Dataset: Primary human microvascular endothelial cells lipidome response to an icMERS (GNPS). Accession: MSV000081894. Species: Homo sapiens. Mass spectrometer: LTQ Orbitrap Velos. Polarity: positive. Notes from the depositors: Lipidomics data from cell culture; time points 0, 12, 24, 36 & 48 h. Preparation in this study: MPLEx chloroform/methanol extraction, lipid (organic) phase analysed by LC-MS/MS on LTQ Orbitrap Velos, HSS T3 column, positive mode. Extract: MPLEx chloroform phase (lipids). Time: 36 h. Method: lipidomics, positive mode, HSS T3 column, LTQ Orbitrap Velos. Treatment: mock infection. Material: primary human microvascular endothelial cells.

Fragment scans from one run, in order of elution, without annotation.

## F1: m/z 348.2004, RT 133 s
{"x": [95.1221, 109.0781, 112.9384, 121.1308, 141.0439, 151.1157, 155.1235, 157.0485, 165.0999, 176.1687, 187.0250, 196.9948, 207.0926, 215.2366, 218.2029, 227.2657, 229.2680, 245.0688, 258.7658, 264.0459, 267.3273, 283.8726, 285.1924, 288.0857, 290.0970, 291.0251, 297.0845, 302.1678, 303.2090, 307.0845, 313.1374, 314.0829, 330.3798, 331.1956, 331.8684, 338.7826],
 "ab": [8, 9, 23, 8, 19, 7, 9, 4, 8, 7, 11, 10, 9, 4, 6, 13, 18, 4, 9, 7, 6, 14, 72, 33, 11, 13, 4, 4, 44, 12, 31, 6, 66, 100, 8, 26]}

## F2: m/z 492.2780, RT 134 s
{"x": [114.0248, 143.0853, 165.1466, 231.2187, 239.2852, 264.8480, 271.2724, 277.1731, 291.2170, 293.1910, 305.1859, 309.1766, 323.2669, 345.2114, 349.1992, 359.3356, 377.2759, 379.3908, 387.1991, 389.7675, 393.2984, 405.2353, 430.3766, 433.2140, 435.1006, 439.7986, 447.5461, 448.2921, 449.2539, 450.1966, 456.7264, 457.4302, 468.0695, 475.2686, 476.3105, 487.0281],
 "ab": [5, 5, 7, 5, 6, 6, 10, 8, 13, 17, 5, 7, 7, 5, 5, 6, 4, 5, 12, 6, 10, 12, 5, 29, 7, 5, 11, 11, 8, 10, 4, 14, 11, 100, 12, 11]}

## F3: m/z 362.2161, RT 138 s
{"x": [97.0953, 99.1215, 101.1398, 111.0839, 113.1277, 115.0931, 123.1103, 125.0179, 127.1279, 131.0527, 157.1055, 173.1201, 179.1150, 181.1349, 183.0843, 187.1539, 193.0516, 211.0684, 232.0798, 235.0410, 247.1998, 259.0932, 264.2429, 265.1427, 271.0051, 288.1700, 299.2592, 302.2317, 303.3376, 317.1994, 327.1633, 330.1031, 333.3012, 344.1419, 345.1202, 347.1724],
 "ab": [19, 16, 7, 8, 5, 7, 7, 4, 5, 2, 13, 6, 4, 4, 3, 3, 3, 2, 13, 3, 2, 4, 2, 3, 4, 7, 14, 7, 3, 19, 4, 5, 3, 20, 100, 4]}

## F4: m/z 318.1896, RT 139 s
{"x": [109.1416, 111.0963, 113.1207, 115.1084, 123.0521, 127.1435, 141.1377, 143.1318, 153.1496, 157.0620, 161.1786, 165.0687, 167.1616, 171.1184, 180.0781, 185.2031, 203.1332, 211.1948, 213.1873, 215.2102, 237.1467, 243.1625, 244.1838, 251.2524, 255.2584, 261.0988, 273.1310, 274.2751, 277.0398, 283.1686, 300.1579, 301.0867],
 "ab": [7, 11, 19, 5, 5, 6, 7, 4, 3, 22, 3, 2, 2, 6, 2, 3, 2, 2, 3, 3, 2, 6, 2, 4, 6, 3, 17, 2, 3, 14, 11, 100]}

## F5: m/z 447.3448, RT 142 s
{"x": [85.0464, 99.0895, 141.0706, 148.9921, 242.0847, 287.3365, 289.1703, 307.2318, 357.2755, 358.9764, 384.2656, 385.1968, 387.0953, 389.1425, 401.3116, 402.3445, 411.2235, 429.1084, 430.2072, 431.2421],
 "ab": [27, 19, 86, 8, 2, 3, 100, 38, 2, 3, 3, 2, 2, 7, 3, 5, 3, 9, 8, 10]}

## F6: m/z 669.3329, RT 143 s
{"x": [137.1789, 155.1784, 199.0161, 237.0896, 263.1862, 277.3280, 295.3325, 340.0427, 365.4354, 382.2117, 383.1870, 397.4548, 404.0194, 417.3185, 457.3215, 484.4450, 495.2663, 511.3767, 529.9567, 537.7599, 539.2966, 557.2068, 571.2710, 581.3921, 586.7999, 595.5854, 609.1354, 611.1516, 620.8528, 623.1329, 625.5974, 635.8198, 651.1608, 651.8071, 652.4261, 660.8616],
 "ab": [3, 3, 4, 3, 5, 9, 49, 19, 4, 3, 3, 4, 4, 4, 4, 15, 4, 6, 8, 4, 3, 3, 9, 11, 5, 4, 7, 7, 8, 5, 12, 4, 29, 28, 100, 5]}

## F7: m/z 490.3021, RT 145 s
{"x": [109.1078, 124.1473, 140.1013, 143.0822, 154.9857, 169.1012, 211.1039, 226.1873, 247.8970, 275.0956, 303.1282, 308.2759, 317.1367, 321.1868, 323.3699, 330.1899, 337.2946, 344.1071, 345.1179, 361.1823, 371.1540, 393.1740, 403.3494, 415.1018, 428.0681, 429.0637, 430.7121, 433.4353, 440.4598, 443.1749, 447.2931, 455.5312, 456.3080, 473.0804, 473.9768, 475.2125],
 "ab": [8, 9, 9, 12, 10, 21, 24, 7, 7, 21, 11, 7, 8, 7, 12, 16, 9, 8, 14, 21, 9, 7, 10, 7, 13, 9, 12, 11, 14, 11, 13, 19, 9, 100, 60, 8]}

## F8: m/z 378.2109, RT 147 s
{"x": [87.0884, 97.0987, 99.1054, 101.1241, 111.0613, 113.0138, 115.1469, 121.1650, 123.1305, 127.1633, 130.9560, 131.8463, 137.1775, 139.0398, 141.1490, 142.1354, 155.0832, 157.1939, 159.1458, 169.1800, 171.0956, 183.1990, 244.2620, 248.2054, 257.0014, 306.3172, 315.2566, 316.2708, 318.2844, 319.1904, 332.0194, 333.1918, 337.1429, 343.0092, 360.1838, 361.1669],
 "ab": [12, 59, 50, 30, 41, 41, 70, 17, 49, 10, 19, 12, 38, 19, 46, 13, 24, 27, 17, 31, 11, 14, 19, 83, 15, 15, 34, 14, 42, 16, 11, 52, 14, 13, 100, 57]}

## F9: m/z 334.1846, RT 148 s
{"x": [99.0101, 101.0246, 109.1307, 111.0672, 112.9790, 115.1357, 117.0723, 123.1200, 125.1207, 127.0474, 131.1036, 133.1551, 141.1364, 143.0673, 155.1226, 157.1910, 163.1718, 164.8385, 169.1422, 171.1817, 185.1723, 187.1635, 192.1559, 225.2663, 229.1832, 234.2818, 235.9610, 242.1554, 246.1686, 271.2461, 289.2120, 299.1423, 306.3134, 315.0977, 316.3942, 317.2957],
 "ab": [9, 25, 19, 12, 13, 13, 4, 16, 16, 4, 4, 4, 17, 6, 4, 10, 4, 11, 5, 15, 13, 9, 4, 4, 9, 5, 4, 4, 5, 8, 11, 10, 23, 6, 40, 100]}

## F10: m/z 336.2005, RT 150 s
{"x": [85.1003, 101.0913, 111.0454, 113.0908, 115.0925, 121.0098, 122.0857, 123.1195, 135.1010, 153.1828, 180.2175, 195.1158, 206.2560, 241.1994, 242.7334, 248.2407, 249.0877, 258.2797, 262.0103, 265.0280, 273.2833, 275.1678, 280.2969, 291.2215, 292.2673, 292.9231, 300.1891, 301.2505, 308.1819, 318.2589, 319.1870],
 "ab": [6, 27, 12, 9, 17, 20, 8, 17, 4, 9, 13, 3, 16, 6, 22, 8, 9, 5, 7, 14, 27, 15, 10, 15, 18, 15, 20, 42, 24, 100, 85]}

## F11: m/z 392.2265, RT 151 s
{"x": [72.1048, 111.1463, 113.1006, 115.1161, 123.1399, 127.1117, 137.0921, 149.0871, 150.0491, 156.9525, 164.9718, 167.1044, 197.1255, 218.1536, 229.2183, 234.1995, 257.1484, 260.2263, 261.1993, 262.2110, 268.2344, 279.2315, 280.2159, 285.2169, 290.2322, 295.1869, 311.2319, 328.2867, 329.2853, 347.1991, 347.9320, 348.9037, 357.3210, 363.2321, 374.2365, 375.1232],
 "ab": [13, 15, 66, 24, 25, 7, 7, 97, 26, 21, 8, 23, 12, 7, 10, 8, 9, 15, 16, 23, 8, 53, 92, 13, 13, 8, 17, 15, 49, 35, 16, 8, 32, 9, 100, 75]}

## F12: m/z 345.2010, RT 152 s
{"x": [73.0191, 97.1247, 104.1109, 111.1025, 135.1043, 138.0850, 155.1955, 157.0375, 164.9664, 173.2153, 183.0443, 195.2120, 197.0657, 201.1605, 216.1364, 217.0660, 219.0343, 224.9719, 232.1192, 233.1036, 241.0643, 251.2713, 263.9552, 265.0341, 275.1947, 279.2057, 283.2699, 295.2959, 301.2274, 302.0078, 303.3094, 307.9704, 311.2145, 328.0985, 329.1397, 329.7452],
 "ab": [2, 7, 9, 7, 6, 5, 3, 6, 5, 3, 5, 5, 4, 5, 3, 2, 4, 5, 2, 6, 3, 3, 3, 9, 3, 8, 21, 2, 17, 4, 4, 8, 14, 25, 100, 6]}

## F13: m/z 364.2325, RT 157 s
{"x": [83.1199, 85.0766, 87.1047, 95.0743, 97.1199, 99.0698, 109.1460, 111.0588, 113.1247, 115.1342, 137.1138, 151.0962, 165.1257, 169.0956, 183.0302, 201.0717, 215.1732, 232.9689, 234.1776, 243.2356, 245.1384, 251.1577, 267.1775, 273.1774, 276.3295, 290.2074, 301.2595, 305.3338, 306.2770, 319.2049, 320.1216, 346.2760, 347.1563, 349.3106, 356.4149, 362.0189],
 "ab": [11, 8, 13, 23, 42, 9, 9, 16, 11, 54, 21, 12, 18, 39, 15, 23, 14, 41, 12, 16, 16, 25, 15, 15, 13, 11, 65, 12, 13, 21, 9, 100, 84, 9, 15, 10]}

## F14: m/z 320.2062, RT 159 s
{"x": [70.8815, 75.0669, 99.1033, 101.1239, 103.0961, 113.0259, 123.1131, 127.0971, 128.9289, 137.0903, 139.1014, 157.0540, 161.0664, 163.0855, 185.1969, 187.2121, 195.1414, 201.2099, 203.2188, 211.1885, 223.2819, 225.0547, 226.2144, 230.0656, 234.8611, 240.2288, 243.0344, 246.2748, 257.2107, 275.2332, 276.0992, 284.2418, 285.1180, 301.1437, 302.1199, 303.1183],
 "ab": [3, 3, 11, 4, 3, 8, 5, 5, 3, 7, 9, 4, 3, 4, 4, 4, 3, 4, 4, 5, 5, 3, 3, 5, 5, 3, 6, 5, 23, 22, 3, 5, 25, 3, 26, 100]}

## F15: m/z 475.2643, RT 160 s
{"x": [109.1327, 111.0941, 113.0892, 123.1142, 137.0979, 139.1702, 157.1153, 169.1560, 173.2151, 181.2036, 197.2066, 215.1320, 225.2731, 229.2433, 303.1976, 313.0331, 346.2533, 353.2365, 371.2328, 373.4522, 378.3338, 395.3803, 402.2184, 413.1543, 416.3542, 417.3750, 418.3215, 420.2717, 425.4428, 431.1731, 432.2497, 433.2787, 434.1570, 441.1209, 458.2807, 459.2741],
 "ab": [4, 4, 4, 4, 5, 5, 7, 6, 4, 5, 4, 4, 5, 6, 4, 4, 19, 4, 7, 6, 5, 7, 4, 39, 14, 4, 5, 6, 4, 36, 7, 4, 4, 23, 36, 100]}

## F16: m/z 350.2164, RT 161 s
{"x": [127.0440, 152.1690, 179.1355, 183.1591, 187.2236, 208.1911, 215.1496, 216.1867, 220.1828, 229.2651, 238.1620, 245.1999, 248.1678, 251.1829, 262.3186, 266.2245, 267.8967, 269.1731, 275.2274, 276.1469, 278.1704, 287.2017, 290.2931, 292.2543, 303.2917, 304.2890, 305.1757, 306.1610, 315.1016, 318.2513, 319.1794, 322.1945, 322.9807, 332.1757, 333.1876, 336.2641],
 "ab": [4, 3, 3, 2, 2, 2, 2, 3, 3, 3, 4, 3, 64, 3, 2, 4, 4, 4, 4, 3, 2, 9, 7, 2, 2, 9, 11, 5, 11, 4, 4, 100, 3, 77, 54, 3]}

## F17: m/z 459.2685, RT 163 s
{"x": [123.1524, 133.1199, 177.0616, 202.1896, 221.2067, 229.8971, 259.9690, 265.2646, 284.0921, 309.1982, 342.1752, 361.1554, 368.8766, 370.2164, 371.2763, 385.2820, 395.3870, 396.2954, 397.3949, 399.4621, 401.3050, 403.2127, 404.2783, 413.4299, 414.4186, 415.3294, 423.3524, 424.3115, 427.1742, 428.3650, 431.2886, 441.3149, 442.2858, 443.3587, 451.4012, 452.1707],
 "ab": [7, 8, 9, 22, 4, 4, 20, 5, 4, 4, 9, 4, 5, 4, 11, 4, 4, 8, 9, 7, 9, 43, 4, 22, 19, 11, 7, 13, 15, 10, 5, 100, 55, 6, 35, 5]}

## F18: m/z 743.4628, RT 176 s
{"x": [97.0655, 105.8482, 129.9873, 150.0315, 194.2173, 307.1094, 321.0876, 361.1553, 363.1704, 417.2178, 419.2332, 443.5024, 473.2799, 478.5827, 497.7670, 501.8140, 575.2056, 609.8618],
 "ab": [5, 5, 4, 5, 5, 17, 4, 8, 100, 20, 31, 5, 8, 4, 4, 5, 5, 4]}

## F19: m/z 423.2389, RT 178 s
{"x": [137.1397, 151.1026, 153.1423, 179.1871, 181.0771, 198.9050, 239.2054, 255.2894, 293.2226, 294.2275, 305.3386, 311.2261, 320.0879, 321.2238, 322.1881, 323.1559, 335.3696, 339.3725, 349.2689, 361.3579, 363.2905, 365.2564, 367.2188, 369.3676, 377.2833, 378.4136, 379.2589, 381.2831, 387.3191, 388.3083, 391.3123, 395.3008, 405.3190, 406.3643, 414.6804, 415.3091],
 "ab": [3, 2, 2, 2, 3, 7, 2, 3, 7, 2, 3, 8, 4, 11, 4, 10, 5, 2, 3, 3, 6, 4, 18, 2, 18, 3, 5, 2, 11, 4, 3, 6, 100, 29, 44, 14]}

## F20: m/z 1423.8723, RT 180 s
{"x": [574.5366, 713.6441, 770.4598, 775.7480, 837.5172, 866.5149, 947.9996, 966.4402, 1087.6255, 1108.9467, 1129.5668, 1174.9142, 1235.7704, 1252.8094, 1315.0437, 1317.9905, 1363.7831, 1371.0289, 1385.6385, 1389.0471, 1391.7650, 1392.4397, 1400.6642, 1405.7360],
 "ab": [7, 12, 17, 25, 14, 8, 10, 25, 13, 17, 17, 50, 12, 28, 14, 40, 29, 41, 6, 29, 8, 16, 100, 82]}

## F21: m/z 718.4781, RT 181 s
{"x": [208.1306, 226.1437, 227.1826, 243.1827, 244.1593, 244.8800, 358.1710, 420.4133, 473.3018, 475.1885, 476.2977, 491.3192, 509.3280, 511.5074, 527.3337, 545.3889, 588.5647, 617.4551, 620.5522, 637.5055, 641.4153, 643.4430, 655.4673, 662.3314, 663.3022, 665.3857, 672.5723, 673.4847, 675.5471, 683.5113, 686.5624, 700.5279, 701.4658, 709.5435, 710.4613, 718.4859],
 "ab": [13, 63, 3, 7, 100, 3, 6, 4, 3, 22, 34, 3, 3, 3, 3, 3, 5, 3, 9, 4, 6, 3, 3, 5, 3, 7, 7, 33, 9, 33, 4, 40, 61, 8, 6, 16]}

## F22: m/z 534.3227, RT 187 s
{"x": [113.1525, 123.0209, 137.1072, 139.0403, 141.0848, 151.1015, 157.1254, 169.1194, 290.2607, 361.2543, 404.3415, 467.2662, 471.3336, 474.3279, 475.3410, 477.3243, 478.2368, 481.3603, 483.3917, 489.2689, 490.0362, 498.6719, 499.3454, 515.6523, 516.4436, 517.2897, 525.5716],
 "ab": [3, 5, 3, 2, 3, 2, 4, 3, 3, 3, 11, 4, 6, 3, 5, 2, 9, 4, 4, 21, 3, 2, 27, 2, 19, 100, 8]}

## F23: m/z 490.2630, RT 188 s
{"x": [99.1191, 109.0733, 111.1373, 113.1472, 115.1578, 121.1279, 123.1115, 125.0557, 137.1229, 139.1085, 153.0906, 155.1436, 157.1636, 165.1218, 169.1448, 171.0310, 185.1458, 229.1516, 246.1404, 271.0455, 285.0780, 317.2303, 343.2204, 360.3056, 413.1194, 415.3031, 423.2621, 427.2573, 434.3217, 439.3205, 445.3859, 454.4689, 455.2697, 472.3510, 473.2764, 481.8769],
 "ab": [3, 4, 6, 6, 3, 3, 8, 4, 3, 4, 2, 3, 8, 4, 5, 3, 2, 3, 4, 2, 2, 4, 3, 9, 4, 4, 5, 5, 5, 6, 3, 2, 30, 31, 100, 5]}

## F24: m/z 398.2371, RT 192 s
{"x": [97.0718, 111.0617, 113.1420, 123.1023, 133.1461, 139.1674, 141.1570, 153.1784, 157.1547, 160.0857, 195.1974, 197.0104, 211.2337, 227.1955, 271.9138, 295.0837, 297.1084, 301.2857, 303.1775, 320.2534, 327.3727, 329.2406, 335.3558, 338.2836, 345.2743, 353.2262, 354.2087, 355.3008, 362.3403, 363.1933, 366.3175, 370.2791, 380.2239, 381.1730, 388.8060, 390.0039],
 "ab": [10, 5, 8, 7, 3, 3, 8, 3, 7, 31, 3, 3, 3, 5, 3, 15, 4, 3, 6, 4, 3, 23, 9, 5, 6, 38, 5, 5, 16, 76, 3, 3, 100, 85, 4, 35]}

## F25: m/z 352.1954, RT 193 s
{"x": [99.0767, 101.1071, 109.0881, 111.0483, 113.1111, 115.1406, 121.1195, 123.1258, 125.0684, 131.0880, 139.1736, 141.1282, 155.1812, 157.1239, 164.1590, 171.1483, 179.1316, 181.0792, 204.2241, 220.1438, 222.2164, 251.0086, 251.7524, 255.1933, 258.1204, 274.1042, 278.2612, 289.0867, 293.7162, 306.2899, 316.1490, 317.1183, 324.1155, 327.6605, 334.1911, 335.2717],
 "ab": [12, 10, 5, 6, 19, 4, 7, 9, 3, 10, 2, 5, 3, 4, 3, 5, 5, 4, 3, 4, 17, 3, 2, 5, 2, 4, 9, 17, 3, 6, 7, 16, 3, 2, 100, 13]}

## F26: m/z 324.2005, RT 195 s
{"x": [95.0696, 113.0920, 123.1621, 155.1634, 167.0782, 181.1313, 210.1440, 223.1819, 224.2126, 245.7588, 247.2798, 251.2771, 255.2306, 261.2549, 265.2193, 266.2998, 278.2567, 279.2956, 282.2664, 288.2401, 289.2003, 292.2287, 296.3154, 306.2110, 307.2448, 316.2784],
 "ab": [3, 3, 5, 2, 2, 3, 3, 3, 2, 2, 2, 2, 2, 3, 3, 3, 11, 13, 6, 9, 24, 7, 10, 100, 20, 9]}

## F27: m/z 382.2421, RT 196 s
{"x": [99.1139, 113.1224, 115.0620, 119.0966, 123.1347, 125.0889, 141.1563, 165.1798, 195.1811, 221.0501, 241.1607, 255.1347, 263.2068, 285.2301, 319.2108, 322.2284, 324.2660, 326.2677, 327.1564, 336.4087, 337.3399, 338.2558, 346.3126, 347.2210, 350.3032, 354.3034, 364.2801, 365.2949, 382.2452],
 "ab": [3, 2, 5, 2, 6, 3, 3, 3, 4, 2, 5, 2, 5, 7, 4, 5, 2, 4, 17, 6, 7, 3, 13, 6, 13, 3, 100, 26, 19]}

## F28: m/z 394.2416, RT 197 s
{"x": [95.1261, 97.0180, 99.0530, 107.1152, 109.1129, 111.1271, 113.0521, 115.1015, 123.0657, 125.1495, 127.1693, 131.0676, 137.0756, 139.1261, 141.0766, 151.1629, 155.1766, 157.1371, 191.1598, 209.1043, 243.1767, 292.2211, 296.1973, 318.1667, 331.2150, 334.3048, 336.2853, 343.1479, 348.3703, 349.2827, 358.4149, 359.2235, 362.2713, 366.2709, 376.2205, 377.1491],
 "ab": [3, 8, 11, 3, 5, 4, 8, 5, 9, 5, 3, 3, 3, 3, 5, 2, 3, 8, 4, 14, 3, 3, 3, 7, 6, 6, 3, 6, 8, 4, 9, 11, 6, 3, 92, 100]}

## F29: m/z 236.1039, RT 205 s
{"x": [97.1117, 121.1389, 159.0595, 160.1678, 161.1626, 173.1128, 176.1915, 177.0479, 178.1344, 189.2063, 190.2200, 194.1594, 208.0353, 217.1469, 218.1192, 219.0592],
 "ab": [14, 2, 84, 26, 3, 14, 5, 3, 5, 2, 7, 5, 10, 7, 68, 100]}

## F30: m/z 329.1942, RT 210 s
{"x": [98.9836, 151.0723, 174.9916, 176.9886, 245.0863, 246.0900, 269.1273],
 "ab": [100, 3, 10, 6, 4, 2, 3]}

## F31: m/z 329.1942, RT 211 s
{"x": [99.0569, 113.0024, 169.1464, 174.9818, 177.0002, 211.1095, 250.9758, 252.9677, 269.2043, 271.2370, 283.1881, 284.1903, 293.1829, 297.1676, 311.1800, 312.1581, 329.1991],
 "ab": [2, 2, 2, 10, 6, 2, 47, 100, 5, 2, 5, 3, 4, 2, 28, 13, 9]}

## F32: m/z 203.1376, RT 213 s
{"x": [56.0027, 62.0690, 81.1162, 102.0707, 103.1249, 105.0507, 112.0956, 113.1361, 119.1588, 125.1551, 127.0748, 129.0933, 133.1410, 139.1603, 140.1726, 143.0414, 145.1566, 147.1639, 155.1648, 157.1832, 158.1200, 159.1906, 161.1702, 169.0850, 170.1681, 171.1670, 173.1782, 175.2278, 186.2242],
 "ab": [3, 6, 2, 30, 11, 3, 21, 20, 4, 3, 3, 4, 6, 3, 26, 10, 18, 9, 100, 27, 2, 19, 26, 8, 17, 11, 8, 35, 16]}

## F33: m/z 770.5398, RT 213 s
{"x": [236.1147, 376.2841, 377.2469, 378.3909, 393.4290, 394.2879, 395.2653, 404.1818, 677.2955, 685.4048, 697.1293, 703.7051, 708.8480, 711.9089, 712.5107, 717.5922, 724.4656, 725.4893, 735.5519, 738.4215, 740.4301, 741.2400, 751.9857, 752.7646, 753.4981, 759.2649],
 "ab": [3, 6, 4, 3, 5, 5, 7, 2, 2, 3, 2, 4, 5, 6, 4, 5, 3, 4, 14, 3, 4, 2, 2, 23, 100, 3]}

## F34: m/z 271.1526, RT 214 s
{"x": [97.0960, 99.1136, 101.0708, 111.1066, 113.0352, 121.1123, 123.1670, 125.0302, 131.1649, 139.0671, 140.0951, 153.1604, 156.1184, 165.1905, 169.0626, 170.1226, 171.1246, 183.2039, 187.1757, 193.2189, 195.1199, 197.2051, 209.1427, 211.1440, 213.2110, 215.2408, 217.0629, 225.1931, 226.1630, 227.2236, 229.2481, 235.1950, 239.2314, 243.1622, 253.1685, 254.1673],
 "ab": [4, 3, 6, 5, 32, 3, 8, 5, 6, 5, 3, 5, 6, 7, 11, 4, 24, 7, 3, 3, 4, 4, 3, 19, 5, 4, 3, 28, 4, 4, 4, 21, 15, 9, 100, 38]}

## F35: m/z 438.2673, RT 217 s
{"x": [97.0499, 101.1245, 113.1322, 123.1459, 125.0834, 127.1659, 141.1071, 151.1289, 156.1536, 157.1573, 210.1844, 211.2246, 227.2858, 228.2289, 229.2269, 253.1631, 293.1876, 336.2776, 337.2610, 354.1427, 377.2962, 379.3559, 380.3168, 385.3154, 387.1660, 392.3288, 393.3065, 402.3247, 403.2384, 406.2961, 410.3967, 419.7075, 420.3737, 421.2993, 429.3093, 429.9554],
 "ab": [3, 4, 3, 6, 3, 3, 3, 3, 4, 4, 11, 8, 4, 8, 7, 3, 3, 4, 12, 3, 3, 3, 3, 3, 9, 14, 40, 4, 19, 19, 4, 10, 86, 100, 12, 7]}

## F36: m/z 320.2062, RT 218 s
{"x": [95.0999, 97.0717, 99.0883, 109.1043, 113.0091, 115.0517, 123.0564, 125.1463, 127.1430, 139.0928, 155.1009, 157.0561, 167.0874, 169.1386, 173.1284, 185.0882, 195.0750, 218.2007, 227.1412, 235.1530, 236.0980, 237.1664, 245.0451, 246.1338, 249.0955, 253.1881, 259.2552, 260.1514, 264.1797, 267.1754, 273.1960, 274.1794, 285.0889, 302.1671, 303.1468, 320.2027],
 "ab": [2, 4, 2, 1, 10, 2, 6, 3, 6, 4, 2, 3, 4, 2, 1, 14, 3, 1, 8, 4, 1, 4, 9, 2, 2, 1, 2, 1, 2, 3, 1, 7, 24, 22, 58, 100]}

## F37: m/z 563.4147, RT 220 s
{"x": [156.1511, 170.1504, 187.1752, 188.1550, 376.2907, 377.2865, 503.3299, 531.4156, 545.3420, 546.3328, 554.6372],
 "ab": [3, 45, 41, 100, 37, 24, 3, 22, 5, 10, 2]}

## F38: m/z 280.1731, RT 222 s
{"x": [95.0843, 116.9328, 138.0871, 142.9087, 149.0229, 149.0583, 150.0263, 150.0631, 206.1529, 211.1636, 220.1677, 239.1498, 248.1611, 262.1477, 262.1786],
 "ab": [20, 10, 12, 12, 100, 27, 92, 35, 14, 15, 19, 11, 11, 18, 26]}

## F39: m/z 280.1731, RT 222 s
{"x": [119.1149, 143.0968, 145.0846, 149.1527, 151.1567, 181.0430, 189.2450, 204.2416, 205.1217, 206.1274, 207.1000, 221.1171, 222.2760, 244.2700, 245.2672, 262.1633, 263.2140],
 "ab": [4, 3, 100, 9, 16, 5, 9, 3, 41, 96, 14, 12, 8, 2, 10, 48, 72]}

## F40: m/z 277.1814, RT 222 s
{"x": [149.0592, 165.0541, 193.1217, 221.1166, 249.1456, 249.1842, 277.1851],
 "ab": [3, 8, 3, 63, 2, 1, 100]}
